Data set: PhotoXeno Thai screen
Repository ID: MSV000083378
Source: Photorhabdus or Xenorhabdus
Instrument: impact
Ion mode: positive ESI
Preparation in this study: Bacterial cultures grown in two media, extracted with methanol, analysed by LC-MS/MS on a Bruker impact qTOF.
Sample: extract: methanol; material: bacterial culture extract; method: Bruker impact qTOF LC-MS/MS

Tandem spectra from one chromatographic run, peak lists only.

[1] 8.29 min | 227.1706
[212.2367, 100]
[105.0779, 17]
[164.9433, 14]
[97.1004, 14]
[178.0312, 14]
[145.9297, 12]
[225.1061, 12]
[207.0942, 12]
[181.0119, 12]
[169.0752, 11]
[125.0709, 11]
[204.0953, 10]
[114.0884, 9]
[154.0303, 9]

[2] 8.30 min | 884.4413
[133.0849, 100]
[882.4123, 96]
[177.1126, 55]
[884.4423, 51]
[124.0801, 51]
[425.2763, 43]
[144.0765, 28]
[102.0662, 24]
[188.1040, 23]
[99.0797, 23]
[146.0938, 21]
[117.0901, 20]
[168.1053, 17]
[166.0885, 17]

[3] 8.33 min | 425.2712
[120.0799, 100]
[162.0913, 17]
[273.1234, 14]
[425.2755, 11]
[183.1494, 9]
[121.0834, 9]
[231.1125, 9]
[211.1444, 7]
[328.2236, 7]
[203.1182, 5]
[231.1703, 4]
[186.0915, 4]
[98.0589, 4]
[126.0537, 4]

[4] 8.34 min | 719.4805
[358.2158, 100]
[372.2310, 37]
[485.3150, 34]
[245.1316, 27]
[217.1367, 26]
[118.0677, 24]
[359.2184, 18]
[471.2999, 18]
[210.1485, 18]
[133.0853, 16]
[142.0858, 15]
[598.3987, 15]
[196.1329, 14]
[486.3177, 10]

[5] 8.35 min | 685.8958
[326.2437, 100]
[439.3276, 37]
[327.2469, 18]
[566.4269, 14]
[453.3432, 12]
[340.2593, 9]
[440.3304, 9]
[213.1596, 8]
[133.0854, 5]
[567.4299, 5]
[210.1485, 4]
[177.1123, 4]
[454.3466, 3]

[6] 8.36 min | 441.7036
[441.7078, 100]
[392.1735, 77]
[392.6745, 34]
[369.1708, 24]
[336.1336, 11]
[393.1759, 9]
[369.6722, 9]
[432.7007, 4]
[120.0795, 4]
[360.1657, 4]
[335.1392, 3]
[326.2446, 3]
[383.1660, 3]

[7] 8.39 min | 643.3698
[133.0852, 100]
[124.0797, 56]
[102.0662, 50]
[177.1119, 48]
[146.0933, 30]
[155.0982, 22]
[221.1383, 21]
[168.1064, 17]
[117.0901, 14]
[199.1246, 13]
[144.0760, 12]
[188.1031, 10]
[166.0906, 10]
[190.1197, 10]

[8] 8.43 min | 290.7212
[100.1108, 100]
[157.1369, 14]
[101.1138, 11]
[114.0900, 8]
[210.1491, 8]
[213.1589, 7]
[288.2895, 7]
[185.1645, 7]
[199.1805, 6]
[227.1757, 5]
[128.1060, 5]
[164.1459, 5]
[224.1642, 4]
[129.1014, 4]

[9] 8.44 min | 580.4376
[133.0854, 100]
[102.0664, 80]
[210.1486, 79]
[124.0799, 66]
[340.2585, 63]
[100.1109, 52]
[177.1121, 42]
[580.4428, 38]
[146.0937, 30]
[453.3430, 16]
[196.1328, 14]
[341.2615, 12]
[213.1604, 11]
[467.3601, 11]

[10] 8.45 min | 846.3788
[443.2324, 100]
[444.2348, 24]
[425.2756, 19]
[846.3832, 18]
[425.2215, 17]
[346.1793, 16]
[120.0801, 13]
[326.1532, 13]
[273.1232, 12]
[104.0520, 9]
[229.1004, 8]
[445.2337, 6]
[404.1636, 6]
[257.0955, 6]

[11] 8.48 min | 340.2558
[100.1107, 100]
[137.0233, 47]
[105.0692, 24]
[185.1637, 21]
[114.0897, 21]
[199.1807, 11]
[100.0749, 11]
[227.1754, 8]
[205.1320, 8]
[148.1129, 8]
[340.2585, 8]
[213.1575, 6]
[326.2473, 6]
[191.0845, 5]

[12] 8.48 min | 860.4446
[441.2699, 100]
[133.0855, 50]
[443.2308, 49]
[120.0793, 35]
[472.3747, 34]
[425.2758, 34]
[273.1221, 31]
[858.3777, 29]
[326.2434, 28]
[324.1910, 25]
[340.2606, 25]
[423.2557, 25]
[177.1126, 23]
[102.0661, 23]

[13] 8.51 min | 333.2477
[326.2434, 100]
[220.1677, 99]
[276.7100, 49]
[142.0853, 39]
[150.1288, 37]
[196.1331, 36]
[114.0912, 28]
[213.1605, 27]
[185.1647, 23]
[327.2471, 23]
[277.2111, 14]
[255.1695, 5]
[115.0923, 5]
[221.1699, 5]

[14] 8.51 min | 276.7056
[220.0883, 100]
[192.0930, 38]
[205.1006, 20]
[235.1113, 19]
[203.0851, 12]
[191.0858, 7]
[204.0942, 6]
[221.0935, 5]
[219.0804, 4]
[202.0786, 4]
[231.0812, 4]
[263.1073, 4]
[142.0398, 4]
[150.1283, 3]

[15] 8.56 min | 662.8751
[342.2023, 100]
[133.0853, 82]
[455.2862, 81]
[356.2175, 65]
[225.1232, 49]
[124.0797, 44]
[177.1122, 40]
[102.0665, 37]
[243.1336, 35]
[314.2073, 32]
[146.0928, 30]
[328.2225, 25]
[456.2894, 22]
[239.1389, 20]

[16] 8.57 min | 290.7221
[105.0687, 100]
[191.1180, 56]
[122.0954, 17]
[168.1025, 11]
[99.0793, 9]
[106.0719, 9]
[192.1203, 9]
[100.1115, 8]
[173.1070, 5]

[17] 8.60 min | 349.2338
[100.1106, 100]
[227.1756, 32]
[326.2436, 24]
[340.2591, 16]
[210.1488, 11]
[249.1962, 10]
[290.7249, 10]
[150.1295, 9]
[213.1601, 7]
[101.1142, 6]
[196.1330, 6]
[236.1538, 5]
[327.2483, 5]
[185.1650, 5]

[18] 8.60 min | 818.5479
[358.2156, 100]
[471.2994, 51]
[196.1329, 21]
[245.1317, 20]
[359.2188, 19]
[584.3836, 19]
[217.1367, 17]
[472.3022, 13]
[118.0676, 9]
[585.3861, 7]
[142.0856, 6]
[697.4661, 5]
[360.2149, 4]
[473.3008, 3]

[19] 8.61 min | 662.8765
[133.0853, 100]
[124.0800, 58]
[177.1120, 57]
[102.0664, 49]
[146.0930, 37]
[168.1066, 24]
[155.0984, 23]
[144.0762, 20]
[221.1384, 20]
[166.0895, 19]
[117.0900, 17]
[342.2021, 17]
[188.1026, 15]
[199.1250, 14]

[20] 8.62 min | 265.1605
[152.0684, 100]
[192.0921, 48]
[191.0874, 35]
[124.9922, 32]
[105.0712, 24]
[97.9674, 21]
[220.0886, 18]
[221.0930, 18]
[178.1834, 18]
[202.0793, 17]
[251.2480, 16]
[133.0991, 14]
[182.2093, 13]
[117.0562, 13]

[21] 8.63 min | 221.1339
[191.0863, 100]
[192.0918, 34]
[105.0680, 14]
[189.0691, 12]
[190.0782, 12]
[165.0680, 11]
[95.0871, 10]
[149.0225, 9]
[203.0840, 8]
[107.0481, 7]
[139.0226, 6]
[118.9243, 6]
[146.0651, 6]
[176.0500, 5]

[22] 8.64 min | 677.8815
[133.0851, 100]
[177.1119, 63]
[124.0799, 60]
[102.0663, 44]
[370.2345, 27]
[146.0930, 26]
[166.0900, 20]
[144.0762, 18]
[221.1383, 18]
[155.0983, 18]
[168.1067, 17]
[188.1031, 17]
[117.0902, 17]
[199.1254, 14]

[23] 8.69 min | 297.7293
[100.1111, 100]
[220.0891, 23]
[227.1765, 13]
[164.1465, 10]
[205.0994, 10]
[282.2433, 10]
[95.0839, 9]
[129.1015, 9]
[240.2331, 9]
[231.0805, 7]
[101.1143, 7]
[228.1778, 7]
[221.0957, 6]
[128.1061, 5]

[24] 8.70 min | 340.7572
[100.1106, 100]
[137.0224, 32]
[185.1641, 27]
[114.0904, 27]
[157.1373, 21]
[105.0700, 17]
[142.0867, 16]
[196.1338, 16]
[227.1747, 12]
[220.0859, 11]
[128.1067, 10]
[213.1600, 9]
[199.1808, 9]
[101.1137, 8]

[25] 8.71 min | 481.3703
[100.1110, 100]
[224.1655, 62]
[147.1126, 58]
[130.0857, 26]
[354.2747, 24]
[312.2907, 21]
[129.1020, 19]
[124.0801, 17]
[102.0661, 16]
[133.0847, 16]
[481.3729, 15]
[128.1074, 10]
[225.1702, 10]
[199.1809, 9]

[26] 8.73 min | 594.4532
[133.0854, 100]
[102.0661, 66]
[124.0801, 57]
[177.1126, 28]
[146.0936, 24]
[210.1490, 20]
[100.1110, 18]
[144.0765, 18]
[99.0798, 16]
[166.0894, 14]
[129.1017, 14]
[155.0983, 14]
[117.0907, 14]
[168.1069, 11]

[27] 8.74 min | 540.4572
[133.0852, 100]
[102.0665, 90]
[124.0800, 67]
[177.1119, 35]
[146.0932, 25]
[340.2604, 18]
[283.7187, 13]
[155.0986, 13]
[235.1796, 12]
[99.0800, 12]
[540.4631, 12]
[117.0898, 11]
[227.1758, 11]
[144.0755, 10]

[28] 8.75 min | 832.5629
[358.2156, 100]
[118.0678, 90]
[326.2436, 85]
[485.3155, 73]
[372.2317, 52]
[213.1594, 43]
[598.3995, 42]
[471.3001, 33]
[210.1488, 24]
[359.2188, 21]
[486.3182, 20]
[327.2472, 19]
[196.1330, 18]
[185.1646, 17]

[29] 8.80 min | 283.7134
[220.0885, 100]
[192.0931, 35]
[221.0916, 17]
[235.1122, 15]
[205.1003, 15]
[203.0860, 13]
[191.0860, 6]
[193.0966, 6]
[204.0921, 5]
[142.0402, 4]
[231.0813, 3]
[236.1146, 3]

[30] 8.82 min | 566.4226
[133.0855, 100]
[102.0663, 77]
[124.0800, 70]
[177.1122, 31]
[146.0935, 26]
[155.0990, 15]
[144.0763, 14]
[117.0900, 11]
[168.1077, 10]
[131.0693, 8]
[166.0899, 7]
[99.0787, 7]
[111.0715, 7]
[221.1381, 6]
